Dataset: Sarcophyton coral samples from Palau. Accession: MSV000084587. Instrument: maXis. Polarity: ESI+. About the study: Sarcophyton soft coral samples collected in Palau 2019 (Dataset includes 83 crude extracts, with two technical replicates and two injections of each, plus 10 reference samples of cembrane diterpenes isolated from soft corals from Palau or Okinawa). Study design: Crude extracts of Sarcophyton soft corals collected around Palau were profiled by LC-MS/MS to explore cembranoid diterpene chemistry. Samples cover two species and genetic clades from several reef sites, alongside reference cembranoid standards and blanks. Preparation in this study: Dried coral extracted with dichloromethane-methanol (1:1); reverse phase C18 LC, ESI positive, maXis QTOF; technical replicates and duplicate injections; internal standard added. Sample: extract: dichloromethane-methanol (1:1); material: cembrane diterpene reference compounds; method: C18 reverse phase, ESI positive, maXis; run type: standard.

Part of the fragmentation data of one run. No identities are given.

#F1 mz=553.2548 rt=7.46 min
mz,intensity
553.255,100
550.626,17
551.638,5
551.292,4
217.103,3
551.417,3
237.098,3
355.217,3
253.095,3
285.102,3
393.177,3
251.111,3
181.063,3
419.189,3
298.334,2
495.312,2

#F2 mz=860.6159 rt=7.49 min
mz,intensity
860.618,100
482.357,49
104.076,48
184.053,20
842.609,12
544.311,9
483.359,8
464.346,7
843.605,5
545.319,5
447.286,4
408.320,3
405.263,3
484.360,3
98.955,3
124.970,3
858.591,3
237.088,3
501.267,3
405.302,2
857.496,2
340.183,2
555.253,2

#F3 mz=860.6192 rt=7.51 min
mz,intensity
860.623,100
482.357,53
104.076,46
184.052,22
483.366,15
544.319,13
842.613,13
447.279,6
464.348,5
86.063,5
843.607,4
858.596,4
222.072,4
553.253,4
85.069,4
197.062,3
343.175,3
356.047,3
313.264,3
463.238,3
484.337,2
313.173,2
502.854,2

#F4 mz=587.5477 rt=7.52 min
mz,intensity
587.547,100
585.390,11
563.326,6
558.015,5
159.091,4
185.110,3
585.293,3
177.106,3
149.107,2
173.112,2
317.199,2
187.130,2
175.093,2
271.099,2
360.177,2
485.176,2
288.922,2
319.182,2
355.195,2

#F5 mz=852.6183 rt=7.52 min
mz,intensity
667.606,100
184.052,93
668.607,50
669.606,25
113.105,14
415.309,11
428.304,10
341.272,9
85.067,8
849.712,8
425.300,8
850.709,8
231.118,7
275.076,6
670.619,6
86.061,6
185.055,6
175.122,6
395.193,6
393.148,6
151.049,5
553.257,5
512.328,5
645.460,5

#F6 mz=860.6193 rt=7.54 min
mz,intensity
860.619,100
104.077,54
482.357,52
184.053,28
483.351,11
842.608,9
464.346,8
544.314,8
447.282,6
843.618,6
405.285,5
465.354,4
326.121,4
226.930,3
99.083,3
281.143,3
293.162,3
448.281,3
545.324,3
105.078,3
72.040,2

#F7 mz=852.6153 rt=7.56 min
mz,intensity
667.604,100
184.052,84
668.606,68
85.068,16
669.614,14
243.197,9
512.344,8
185.060,7
277.177,6
249.092,6
850.654,6
418.137,6
99.084,6
428.312,6
553.259,6
237.065,6
367.211,5
205.053,5
154.986,5
439.518,5
327.200,5
429.316,5
138.102,5
319.115,5

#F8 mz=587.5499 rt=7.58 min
mz,intensity
587.548,100
558.019,5
585.383,5
213.144,4
317.165,3
229.128,3
520.413,2
135.091,2
204.054,2
124.060,2
343.214,2
161.109,2
559.024,2
199.129,2
586.047,2
284.160,2
426.497,2
197.114,2
119.057,2
133.033,2
301.201,2
569.389,2

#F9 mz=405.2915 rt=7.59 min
mz,intensity
405.291,100
345.269,79
346.273,18
303.103,7
98.954,5
251.079,5
291.109,5

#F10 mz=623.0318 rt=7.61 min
mz,intensity
623.033,100
540.004,79
477.986,33
558.014,26
393.964,18
475.990,16
455.984,15
413.970,11
541.009,10
415.968,10
351.952,7
331.945,7
457.979,6
289.930,5
353.949,4
287.935,4
395.956,4
559.016,4

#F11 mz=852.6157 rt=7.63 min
mz,intensity
667.602,100
184.053,67
668.602,41
669.613,15
428.316,13
850.695,11
309.307,8
670.604,7
155.157,6
135.090,6
284.917,6
665.588,5
128.114,5
501.018,5
327.312,5
323.261,4
453.196,4
157.085,4
185.059,4
204.043,4
613.407,4
459.255,4
777.490,4
305.169,4

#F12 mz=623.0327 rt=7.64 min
mz,intensity
623.032,100
540.004,94
477.985,36
558.015,30
475.991,22
393.965,20
455.983,17
331.944,13
413.970,11
415.968,10
541.007,9
351.951,8
289.931,7
457.980,5
269.923,5
353.946,4
291.928,4
333.940,4

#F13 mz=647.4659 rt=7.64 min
mz,intensity
647.466,100
327.221,3
589.420,3
645.447,2
325.203,1
590.425,1
328.222,1
644.433,1
520.504,1

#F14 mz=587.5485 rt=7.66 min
mz,intensity
587.548,100
585.373,2
585.413,2
225.146,2
353.164,2
263.122,2
137.032,1
161.107,1
173.110,1
197.057,1
100.918,1
349.035,1
511.209,1
147.058,1
477.253,1
483.171,1
533.375,1
239.158,1
132.962,1
176.089,1
241.178,1
327.220,1
272.122,1
528.199,1
312.304,1
209.112,1

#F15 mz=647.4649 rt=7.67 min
mz,intensity
647.465,100
327.219,4
645.445,3
589.421,3
590.422,1
325.202,1
285.167,1
343.212,1
328.223,1
644.432,1

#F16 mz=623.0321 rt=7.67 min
mz,intensity
623.032,100
540.004,72
477.985,27
558.017,21
475.990,15
393.964,15
455.982,13
415.966,10
413.970,9
541.008,9
331.944,9
351.949,6
289.931,5
457.978,4

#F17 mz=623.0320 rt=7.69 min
mz,intensity
623.031,100
540.005,85
477.986,33
558.015,30
475.989,22
393.964,20
455.984,15
413.972,14
415.965,12
541.007,11
331.944,10
351.950,8
289.932,7
457.982,4
125.963,4
478.987,4
373.957,4
353.949,4

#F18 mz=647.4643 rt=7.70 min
mz,intensity
647.464,100
645.445,24
327.220,4
325.209,4
644.441,3
502.493,3
341.200,2
359.211,2
361.226,2
520.509,2
135.057,1
590.426,1
301.196,1
587.429,1
328.224,1
135.089,1
280.247,1
360.212,1
357.188,1
644.014,1
211.092,1
373.185,1
589.412,1
288.184,1
343.208,1
319.183,1
532.371,1
381.210,1

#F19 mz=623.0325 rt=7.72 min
mz,intensity
623.032,100
540.004,81
477.985,32
558.016,24
393.965,20
455.983,19
475.990,17
331.945,12
415.967,12
413.970,10
541.006,10
351.951,8
289.930,6
457.978,5
373.958,4
559.020,4
333.939,4
269.924,4
290.915,4
291.925,4
395.959,4
478.979,4
353.949,4

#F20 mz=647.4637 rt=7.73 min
mz,intensity
647.465,100
645.448,24
327.221,11
644.422,4
328.223,4
264.259,3
359.213,3
343.216,2
503.502,2
105.039,2
520.510,2
341.202,2
345.231,2
331.148,2
339.183,2
645.047,2
589.420,2
630.452,2
331.179,1
588.546,1
502.502,1
360.208,1
329.229,1
216.908,1
587.549,1
211.136,1
123.013,1
393.170,1

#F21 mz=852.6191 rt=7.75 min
mz,intensity
667.607,100
184.052,98
668.613,62
669.607,20
850.675,17
85.068,11
154.989,9
185.055,9
381.177,6
71.048,6
437.191,6
428.305,6
161.074,5
323.134,5
127.122,5
361.265,5
665.589,5
159.095,4
128.117,4
473.164,4
387.174,4
693.886,4
171.091,4
281.295,4
652.588,4
852.609,4
366.110,4

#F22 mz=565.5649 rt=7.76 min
mz,intensity
282.266,100
310.300,89
283.270,28
327.327,22
311.304,20
299.297,20
309.311,18
281.286,15
563.368,12
562.372,11
111.053,10
562.870,10
300.301,8
563.323,8
104.077,8
291.255,6
565.563,6
251.110,6
125.069,6
236.905,5
369.197,5
249.090,5
563.143,5
561.561,5

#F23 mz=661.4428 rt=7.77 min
mz,intensity
659.430,100
661.445,98
658.412,25
357.192,15
373.189,12
343.210,12
341.195,11
355.182,9
327.215,9
187.125,8
331.174,6
644.436,6
283.159,6
315.179,6
287.154,6
335.183,6
339.187,6
377.191,5
149.109,5
225.095,5
309.205,5
285.171,5
337.162,5
210.069,5
345.134,5
329.146,5
389.189,4
233.133,4

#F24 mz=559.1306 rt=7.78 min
mz,intensity
559.129,100
139.046,2
184.868,1
158.936,1
385.998,1
288.911,1

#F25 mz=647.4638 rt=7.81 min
mz,intensity
647.465,100
645.448,15
327.218,7
644.430,3
359.209,3
589.420,2
285.175,2
502.498,2
264.258,1
251.112,1
520.505,1
343.218,1
590.431,1
133.072,1
93.040,1
629.446,1
325.200,1
521.511,1
503.508,1
209.061,1
293.139,1
280.249,1
317.151,1
233.097,1
219.157,1
326.212,1
335.064,1
361.157,1

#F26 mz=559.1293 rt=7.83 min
mz,intensity
559.131,100
184.866,3
95.052,3
391.245,3
361.014,2
262.907,2
211.094,2
227.114,2
503.375,2

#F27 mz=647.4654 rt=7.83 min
mz,intensity
647.465,100
645.448,27
644.438,8
327.220,6
520.503,6
359.212,4
502.494,4
589.416,3
361.233,3
343.213,3
285.169,3
341.199,2
264.253,2
313.165,2
630.459,2
325.202,2
157.078,2
599.408,2
342.207,1
627.421,1
242.833,1
333.158,1
590.420,1
644.010,1
184.051,1
161.109,1
345.197,1
304.189,1

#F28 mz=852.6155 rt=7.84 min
mz,intensity
184.054,100
667.607,75
668.607,44
669.608,16
85.066,11
850.676,9
849.727,9
155.155,9
665.586,7
113.103,6
226.930,6
71.049,5
93.037,5
849.586,5
158.943,5
425.290,5
591.589,5
147.093,5
253.139,5
91.022,4
587.539,4
199.131,4
213.149,4
321.194,4
149.109,4
283.159,4
159.093,4
143.046,4

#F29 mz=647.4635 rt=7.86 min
mz,intensity
647.464,100
645.445,22
327.220,6
644.432,5
589.426,4
341.191,3
359.218,3
587.552,3
644.017,2
590.429,2
361.223,2
502.495,2
520.501,2
285.173,2
343.210,2
325.207,2
362.236,2
207.041,2
165.066,1
357.196,1
125.032,1
328.219,1
173.074,1
297.162,1
217.098,1
132.964,1
179.047,1
265.844,1

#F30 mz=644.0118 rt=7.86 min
mz,intensity
327.221,100
357.197,98
642.415,93
641.417,87
341.202,79
355.178,35
644.013,32
359.201,26
641.935,21
521.502,21
358.191,21
354.171,20
500.473,20
343.210,19
325.209,18
265.256,18
359.173,18
503.500,17
629.441,17
361.224,16
437.146,16
590.422,16
589.408,15
330.208,14
236.908,14
352.186,14
303.141,13
385.191,13

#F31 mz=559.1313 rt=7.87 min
mz,intensity
559.130,100
556.371,6
237.096,4
97.033,4
253.125,4
226.862,4
113.102,4
158.936,4
274.913,4
314.849,4
329.172,4
163.127,3
184.866,3
369.188,3
557.380,3
355.200,3

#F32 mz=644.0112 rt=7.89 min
mz,intensity
641.416,100
357.193,66
642.428,47
327.218,45
644.012,24
358.203,23
264.255,23
355.178,22
325.206,22
502.492,19
641.946,18
251.109,18
359.216,17
309.215,17
149.109,15
183.103,15
343.182,15
343.212,15
520.498,14
328.217,14
341.195,14
640.419,12
280.257,12
359.185,11
589.431,11
463.246,11
226.937,11
231.040,11

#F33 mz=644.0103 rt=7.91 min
mz,intensity
357.196,100
641.417,81
359.214,65
642.418,58
358.196,45
327.220,40
641.943,29
341.204,24
502.489,23
147.092,23
137.031,18
181.066,17
329.142,16
642.342,16
361.172,16
501.486,16
309.211,16
307.137,16
644.017,15
520.525,14
585.389,14
194.074,14
345.224,14
404.177,14
310.209,13
355.186,13
325.161,13
503.497,13

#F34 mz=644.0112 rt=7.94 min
mz,intensity
357.194,100
641.420,68
642.419,42
358.199,33
327.226,22
359.209,16
325.202,15
520.508,13
355.180,11
503.504,11
502.493,10
339.193,10
280.251,10
341.201,8
337.173,7
95.060,7
361.213,7
521.509,7
309.208,7
389.185,6
356.184,6
371.175,6
585.398,6
149.072,6
343.213,6
145.081,5
137.029,5
198.054,5

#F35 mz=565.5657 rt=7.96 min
mz,intensity
310.299,100
282.265,86
311.301,23
327.328,19
281.284,17
299.298,16
283.269,11
565.573,10
309.315,9
563.376,7
312.320,6
341.236,5
563.337,5
359.240,5
443.263,5
251.070,5
193.062,4
327.182,4
284.287,4
267.254,4
105.040,4
299.268,3
161.073,3
475.324,3
427.185,3
506.321,3

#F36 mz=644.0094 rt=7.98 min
mz,intensity
641.416,100
355.180,57
642.421,41
359.210,29
520.508,18
343.212,16
327.219,16
357.189,14
353.167,12
502.494,12
329.201,12
255.103,12
339.181,12
242.832,11
184.870,10
109.072,9
354.158,9
264.257,9
216.905,9
340.190,9
267.190,8
181.067,8
585.397,8
356.182,8
251.109,7
501.491,7
280.247,7
310.127,7

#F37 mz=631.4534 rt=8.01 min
mz,intensity
631.457,100
629.440,40
628.434,16
173.079,12
613.443,12
374.192,9
325.206,9
123.088,8
287.148,7
313.153,7
347.173,7
373.196,7
492.374,6
629.326,6
265.088,6
327.189,6
441.247,6
319.142,6
327.223,6
611.435,5

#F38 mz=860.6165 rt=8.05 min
mz,intensity
860.622,100
482.357,71
104.076,68
184.052,30
483.360,18
544.311,17
842.605,12
447.280,10
464.345,7
843.610,6
465.354,5
124.976,5
562.332,5
587.549,4
185.056,4
163.053,3
209.119,3
223.076,3
484.364,3
429.265,2
85.066,2
250.169,2
99.013,2
797.639,2

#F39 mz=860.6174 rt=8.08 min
mz,intensity
860.619,100
482.356,38
104.076,34
184.052,20
483.358,9
544.320,8
842.609,8
447.275,7
843.608,5
464.358,4
185.054,3
448.289,3
482.282,3
563.339,2
361.261,2
465.348,2
343.218,2
421.281,2
844.585,2
164.898,2
571.364,2

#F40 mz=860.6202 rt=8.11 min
mz,intensity
860.618,100
482.356,55
104.076,45
184.052,23
483.363,19
447.280,12
544.313,10
842.613,7
105.079,6
843.606,5
464.354,5
587.557,4
419.241,4
158.940,3
109.070,3
467.284,3
484.365,3
339.278,3
86.063,3
185.055,3
415.323,3
408.315,3
365.146,2
166.036,2
327.218,2
341.150,2
154.988,2
196.048,2

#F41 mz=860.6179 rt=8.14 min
mz,intensity
860.619,100
482.357,78
104.076,49
184.051,29
483.362,23
544.312,11
447.276,9
842.625,8
464.349,8
843.613,7
401.218,5
385.227,4
185.059,4
226.937,4
497.325,4
587.542,3
857.518,3
305.163,3
379.248,3
356.183,3
589.552,3
415.313,3
545.322,3
341.201,3
409.225,3
306.248,3
105.076,3
317.184,3

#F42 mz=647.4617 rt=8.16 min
mz,intensity
647.464,100
645.440,27
644.438,26
327.220,6
361.190,4
502.499,3
357.197,3
375.211,3
184.869,2
520.502,2
328.223,2
343.208,2
345.231,2
617.450,2
264.255,2
645.353,2
589.420,1
181.061,1
344.218,1
376.208,1
362.195,1
359.214,1
363.204,1
251.111,1
317.158,1
175.124,1
335.175,1
585.421,1

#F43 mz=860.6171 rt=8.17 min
mz,intensity
860.617,100
482.356,60
104.076,48
184.053,36
483.363,17
447.281,14
544.325,9
464.348,7
842.621,7
843.609,6
857.753,4
437.189,3
339.290,3
193.064,3
200.929,3
105.080,3
858.586,3
154.987,3
429.232,3
545.329,3
339.185,3
451.185,3
268.948,2
217.135,2
353.181,2

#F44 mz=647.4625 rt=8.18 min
mz,intensity
647.464,100
645.443,22
644.437,21
361.192,5
327.223,4
520.504,3
359.205,3
357.199,2
375.212,2
343.182,2
184.871,2
165.071,2
362.195,2
325.208,1
589.418,1
242.835,1
280.246,1
373.191,1
629.439,1
502.491,1
175.093,1
644.006,1
361.229,1
145.074,1
333.193,1
341.202,1
521.512,1
391.225,1

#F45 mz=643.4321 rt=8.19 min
mz,intensity
643.433,100
641.418,83
355.180,9
327.218,5
343.179,4
359.212,4
361.190,3
502.499,3
338.185,3
343.216,3
640.408,3
341.203,3
339.178,3
175.091,3
500.488,3
345.234,3
317.165,2
357.187,2
133.075,2
375.200,2
623.409,2
297.165,2
589.420,2
520.512,2
264.258,2
310.211,2
358.190,2
280.247,2

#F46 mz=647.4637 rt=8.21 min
mz,intensity
647.466,100
645.448,18
327.220,5
644.438,4
589.418,3
359.210,2
502.491,2
165.067,2
325.206,2
520.506,1
361.229,1
361.195,1
343.218,1
357.199,1
285.168,1
587.557,1
343.183,1
360.223,1
345.234,1
307.174,1
358.200,1
627.442,1
334.212,1
328.225,1
201.146,1
267.107,1
286.167,1
503.492,1

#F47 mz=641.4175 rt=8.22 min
mz,intensity
641.418,100
355.182,35
639.403,13
339.184,11
324.198,8
357.190,7
338.174,7
356.184,6
283.254,5
359.205,5
340.189,4
327.217,4
311.184,4
264.256,3
123.013,3
353.160,3
179.123,3
162.078,3
321.117,3
311.280,3
520.504,2
373.191,2
184.864,2
367.162,2
358.184,2
321.231,2
587.544,2
265.174,2

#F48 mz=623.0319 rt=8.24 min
mz,intensity
623.032,100
540.003,88
477.985,32
558.015,25
475.990,19
393.964,18
455.983,17
415.966,12
413.971,12
541.005,10
331.944,8
351.951,8
289.931,6
457.978,5
287.936,5
353.947,5
478.986,4
329.947,4
291.925,4
269.923,4
290.914,4
339.185,4

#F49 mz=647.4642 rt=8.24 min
mz,intensity
647.465,100
645.446,21
644.437,9
359.211,4
343.215,3
327.218,3
361.213,3
589.422,2
502.488,2
520.501,2
341.198,2
357.199,2
362.230,1
522.525,1
345.238,1
264.249,1
346.226,1
344.221,1
360.214,1
209.058,1
303.149,1
123.054,1
328.222,1
333.163,1
325.205,1
147.093,1
346.777,1
355.172,1

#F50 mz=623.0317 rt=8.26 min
mz,intensity
623.032,100
540.004,80
477.986,27
558.016,25
393.964,17
475.991,16
455.982,15
331.945,10
413.972,10
415.965,9
541.007,8
351.952,5
353.947,5
457.979,4
289.931,4
125.964,4
291.928,4
395.959,3

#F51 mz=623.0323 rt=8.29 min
mz,intensity
623.032,100
540.004,86
477.985,33
558.016,27
393.964,19
475.990,17
455.983,17
413.970,14
415.966,12
331.944,11
541.008,11
351.953,7
289.930,6
457.979,5
290.913,5
333.939,4
478.984,4
291.928,4
311.936,4
